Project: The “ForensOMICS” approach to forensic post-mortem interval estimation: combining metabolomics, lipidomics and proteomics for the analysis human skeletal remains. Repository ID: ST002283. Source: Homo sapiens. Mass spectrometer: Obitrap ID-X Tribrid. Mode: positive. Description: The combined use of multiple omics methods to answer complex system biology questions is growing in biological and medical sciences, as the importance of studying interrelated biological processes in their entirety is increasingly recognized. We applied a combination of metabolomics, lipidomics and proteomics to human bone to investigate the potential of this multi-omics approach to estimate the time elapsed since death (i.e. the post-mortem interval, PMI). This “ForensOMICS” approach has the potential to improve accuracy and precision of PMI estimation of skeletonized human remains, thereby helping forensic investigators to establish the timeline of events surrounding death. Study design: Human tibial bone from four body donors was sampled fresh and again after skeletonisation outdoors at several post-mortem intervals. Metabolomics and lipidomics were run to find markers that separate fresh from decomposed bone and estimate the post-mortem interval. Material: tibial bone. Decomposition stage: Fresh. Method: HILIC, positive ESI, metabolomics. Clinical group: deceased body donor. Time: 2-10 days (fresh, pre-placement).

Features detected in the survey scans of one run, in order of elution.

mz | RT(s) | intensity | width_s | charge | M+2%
179.0347 | 855 | 4.2e4 | 9 | - | -
471.7951 | 857 | 4.9e4 | 4 | - | -
182.9847 | 858 | 1.9e5 | 4 | - | -
159.9688 | 858 | 1.3e5 | 4 | - | -
113.9634 | 858 | 1.0e5 | 4 | - | -
165.9825 | 859 | 7.1e4 | 4 | - | -
179.0920 | 859 | 4.4e4 | 5 | - | -
151.0349 | 864 | 7.0e4 | 21 | - | -
130.1587 | 865 | 1.9e5 | 8 | - | -
130.1587 | 869 | 2.4e5 | 2 | - | -
284.2061 | 869 | 7.4e4 | 4 | - | -
328.2322 | 869 | 6.7e4 | 11 | - | -
372.2590 | 869 | 6.0e4 | 3 | - | -
240.1799 | 869 | 5.6e4 | 3 | - | -
608.3836 | 869 | 5.1e4 | 3 | - | -
416.2850 | 869 | 4.6e4 | 3 | - | -
769.5447 | 869 | 4.1e4 | 3 | - | -
792.0596 | 869 | 3.5e4 | 3 | - | -
703.5059 | 873 | 7.4e4 | 11 | - | -
124.0866 | 875 | 2.9e5 | 4 | - | -
726.0204 | 875 | 5.4e4 | 11 | - | -
615.9552 | 876 | 5.6e4 | 11 | - | -
667.4774 | 876 | 3.5e4 | 12 | - | -
130.1587 | 877 | 2.5e5 | 6 | - | -
173.4610 | 877 | 5.2e4 | 5 | - | -
125.9899 | 877 | 3.5e4 | 5 | - | -
124.0866 | 878 | 2.8e5 | 2 | - | -
159.9687 | 878 | 1.5e5 | 3 | - | -
154.9898 | 878 | 3.1e4 | 3 | - | -
182.9846 | 879 | 2.6e5 | 3 | 1 | -
113.9633 | 879 | 1.4e5 | 3 | - | -
165.9825 | 879 | 7.6e4 | 4 | - | -
200.9719 | 879 | 5.2e4 | 3 | - | -
223.9878 | 879 | 5.0e4 | 3 | - | -
179.0920 | 879 | 4.7e4 | 4 | - | -
128.9504 | 879 | 3.7e4 | 7 | - | -
118.0859 | 895 | 2.1e5 | 43 | - | -
623.9520 | 895 | 4.4e4 | 2 | - | -
696.4351 | 895 | 3.8e4 | 4 | 1 | -
328.2322 | 896 | 6.6e4 | 12 | - | -
372.2589 | 896 | 5.7e4 | 6 | - | -
